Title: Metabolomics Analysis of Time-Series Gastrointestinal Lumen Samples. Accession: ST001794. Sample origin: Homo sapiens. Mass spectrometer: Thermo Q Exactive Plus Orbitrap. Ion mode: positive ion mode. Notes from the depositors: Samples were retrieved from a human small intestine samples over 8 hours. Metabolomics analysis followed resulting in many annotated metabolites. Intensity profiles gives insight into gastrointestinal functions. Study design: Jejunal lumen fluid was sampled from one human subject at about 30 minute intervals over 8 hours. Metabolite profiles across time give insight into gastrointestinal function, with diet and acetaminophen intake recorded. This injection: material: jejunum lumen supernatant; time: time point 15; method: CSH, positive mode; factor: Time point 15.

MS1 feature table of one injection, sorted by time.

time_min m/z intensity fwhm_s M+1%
2.73 509.2418 5.8e5 5 30
2.73 577.2296 2.6e5 5 -
2.73 214.1095 2.3e5 13 -
2.73 499.2128 1.2e5 5 -
2.73 198.1774 2.7e5 16 -
2.73 1463.1413 1.2e5 2 -
2.74 140.0687 5.9e5 3 -
2.74 441.2540 5.6e5 5 22
2.74 797.5487 3.9e5 3 48
2.74 1464.1397 3.1e5 3 84
2.74 765.5459 2.3e5 3 58
2.74 808.6876 2.0e5 4 57
2.74 721.5814 1.9e5 2 48
2.74 402.3594 1.4e5 4 -
2.74 533.4336 1.3e5 2 -
2.75 236.1686 5.4e5 4 -
2.75 765.6445 5.3e5 4 -
2.75 759.5375 4.8e5 3 46
2.75 247.2432 3.4e5 2 -
2.75 447.2715 2.6e5 4 -
2.75 1107.8465 2.1e5 3 55
2.75 283.2645 2.1e5 3 -
2.75 417.2001 2.0e5 3 -
2.75 822.7028 1.7e5 4 -
2.75 547.1591 1.4e5 3 -
2.75 349.2130 1.3e5 3 -
2.75 767.4775 1.3e5 3 -
2.76 414.3228 2.6e5 4 -
2.76 214.1061 4.4e5 25 -
2.77 349.2751 5.6e5 4 24
2.78 214.1504 4.2e5 6 -
2.78 142.0043 3.1e5 4 -
2.78 442.3546 1.5e5 4 -
2.79 419.2783 7.8e5 3 28
2.79 436.3438 6.0e5 18 -
2.79 413.2678 2.6e5 4 30
2.80 125.9867 1.3e5 8 -
2.80 220.9351 2.6e5 4 -
2.80 356.9107 2.4e5 3 -
2.80 418.3120 2.2e5 3 38
2.80 278.8944 2.0e5 3 -
2.80 424.8981 1.3e5 2 -
2.80 220.0518 1.2e5 8 -
2.81 226.9522 5.6e5 5 -
2.81 216.9236 2.3e5 4 -
2.81 188.0551 2.0e5 36 -
2.81 362.9274 1.4e5 3 -
2.81 346.8819 1.3e5 2 -
2.81 430.9152 1.2e5 3 -
2.82 135.1020 5.5e5 2 -
2.82 341.3177 1.2e5 6 -
2.83 158.9646 1.4e5 5 -
2.83 523.1588 1.2e5 1 -
2.83 142.0043 3.1e5 5 -
2.83 585.2729 1.8e5 2 -
2.83 336.2518 1.2e5 4 -
2.84 236.1685 6.8e5 5 -
2.84 515.2586 1.5e5 5 -
2.85 214.1128 1.3e5 7 -
2.86 214.1463 5.5e5 9 -
2.86 471.3448 4.6e5 3 -
2.86 493.3264 4.0e5 3 47
2.86 437.2419 3.4e5 4 -
2.86 308.2958 2.8e5 3 -
2.86 363.3092 2.0e5 2 -
2.86 318.2419 1.4e5 5 -
2.86 411.2209 1.3e5 2 -
2.86 218.1523 1.3e5 4 -
2.86 237.0771 1.3e5 7 -
2.86 461.3232 1.2e5 3 -
2.86 797.5488 8.0e5 3 38
2.86 441.2539 4.9e5 5 29
2.86 732.5683 4.5e5 2 73
2.86 283.2645 4.3e5 2 -
2.86 787.5188 3.3e5 2 -
2.86 1121.8404 2.8e5 3 62
2.86 759.5374 2.6e5 3 -
2.86 675.4898 2.3e5 4 -
2.86 298.2750 2.3e5 5 -
2.86 1032.7871 1.8e5 2 -
2.86 496.3417 1.6e5 4 -
2.86 524.3728 1.5e5 4 -
2.86 1031.7845 1.5e5 3 -
2.86 353.3432 1.5e5 2 -
2.86 681.5067 1.2e5 3 -
2.87 167.1549 2.2e5 11 -
2.87 256.2281 1.8e5 1 -
2.87 781.5191 1.5e5 2 -
2.88 135.1020 6.1e5 4 -
2.88 214.0322 5.8e5 5 -
2.88 400.3242 1.2e5 4 -
2.89 402.3596 2.5e5 5 -
2.89 808.6858 1.8e5 2 -
2.90 509.2418 2.7e5 6 -
2.90 198.1785 2.4e5 3 -
2.90 151.0971 2.0e5 33 -
2.90 196.1598 1.6e5 90 -
2.91 135.1021 5.7e5 4 -
2.92 244.1917 7.8e5 3 12
2.92 459.4173 7.0e5 3 29
2.92 444.3812 6.9e5 2 22
2.92 209.1546 6.5e5 3 14
2.92 424.2839 6.0e5 2 23
2.92 208.1706 4.7e5 3 -
2.92 193.1595 4.6e5 3 -
2.92 227.2125 4.4e5 3 -
2.92 173.1332 4.2e5 3 9
2.92 211.1703 3.9e5 3 -
2.92 417.3703 3.6e5 3 33
2.92 175.1488 3.4e5 3 -
2.92 191.1436 3.2e5 2 -
2.92 266.1736 2.0e5 2 -
2.92 445.4017 1.7e5 2 -
2.92 210.1859 1.7e5 2 -
2.92 368.3175 1.3e5 2 -
2.92 286.2387 1.2e5 3 -
2.92 406.2948 1.2e5 2 -
2.93 163.1486 2.1e5 3 -
2.93 236.1630 2.0e5 2 -
2.94 554.1782 3.7e5 3 56
2.94 187.0582 1.8e5 11 -
2.94 278.8943 1.8e5 9 -
2.94 582.2098 1.7e5 2 -
2.94 371.1026 1.6e5 2 -
2.94 356.9108 2.4e5 9 -
2.94 284.2962 2.4e5 2 -
2.96 294.9401 1.3e5 8 -
2.97 214.0354 5.7e5 5 12
2.97 214.0713 2.3e5 19 -
2.97 711.5775 1.4e5 2 -
2.97 420.8866 1.4e5 8 -
2.97 383.2572 1.2e5 3 -
2.98 131.1629 3.8e5 8 -
2.98 424.8983 1.4e5 9 -
2.99 288.9232 5.5e5 10 -
2.99 196.1810 1.9e5 17 -
2.99 345.3013 1.7e5 2 -
2.99 198.1967 1.5e5 11 -
2.99 456.3491 1.4e5 2 -
3.00 226.9523 7.4e5 10 -
3.00 362.9277 2.5e5 8 -
3.00 346.8822 1.3e5 8 -
3.00 135.1021 6.1e5 6 -
3.00 144.9827 1.4e5 10 -
3.00 196.1620 1.4e5 12 -
3.00 721.4310 1.3e5 2 -
3.00 256.2283 1.2e5 2 -
3.01 588.4497 1.7e5 2 -
3.01 180.1602 1.3e5 7 -
3.02 546.4025 8.0e5 2 32
3.02 518.3709 6.6e5 2 30
3.02 214.1482 5.5e5 6 11
3.02 214.0300 3.8e5 6 13
3.02 523.3261 3.3e5 2 29
3.03 430.9154 1.8e5 9 -
3.03 216.9236 3.5e5 10 -
3.03 220.9352 2.8e5 9 -
3.03 225.2101 1.3e5 6 -
3.04 444.3814 5.2e5 2 -
3.04 424.2842 4.4e5 2 27
3.04 214.1095 2.6e5 26 -
3.04 236.1628 1.9e5 2 -
3.04 414.2712 1.5e5 8 -
3.04 214.0645 1.2e5 6 -
3.05 193.1596 5.6e5 3 -
3.05 417.3702 4.6e5 2 -
3.05 209.1547 4.6e5 3 -
3.05 266.1736 4.4e5 2 -
3.05 211.1705 4.2e5 3 -
3.05 175.1488 4.1e5 2 -
3.05 208.1707 3.9e5 3 -
3.05 221.1757 2.9e5 2 -
3.05 173.1333 2.8e5 3 -
3.05 181.1594 2.8e5 3 -
3.05 163.1487 2.6e5 3 -
3.05 191.1436 2.5e5 3 -
3.05 227.2126 2.1e5 2 -
3.05 220.1681 1.5e5 3 -
3.05 245.1755 1.5e5 2 -
3.05 334.3109 1.2e5 3 -
3.06 497.2416 4.2e5 4 28
3.06 142.0044 3.3e5 22 -
3.06 310.3116 1.6e5 2 -
3.06 493.2298 1.4e5 1 -
3.07 740.5488 4.8e5 3 -
3.07 140.0688 4.6e5 3 -
3.07 383.2572 4.0e5 5 24
3.07 455.3358 3.0e5 2 -
3.07 328.3222 2.8e5 3 -
3.07 773.5483 2.8e5 3 45
3.07 784.6869 2.5e5 3 44
3.07 1085.8424 1.9e5 2 62
3.07 301.1956 1.6e5 8 -
3.07 752.6036 1.3e5 2 -
3.07 281.2681 1.2e5 5 -
3.07 718.5669 6.9e5 2 -
3.07 713.6129 6.7e5 2 -
3.07 236.1686 5.2e5 3 -
3.07 253.2538 4.7e5 2 -
3.07 741.6451 2.9e5 3 -
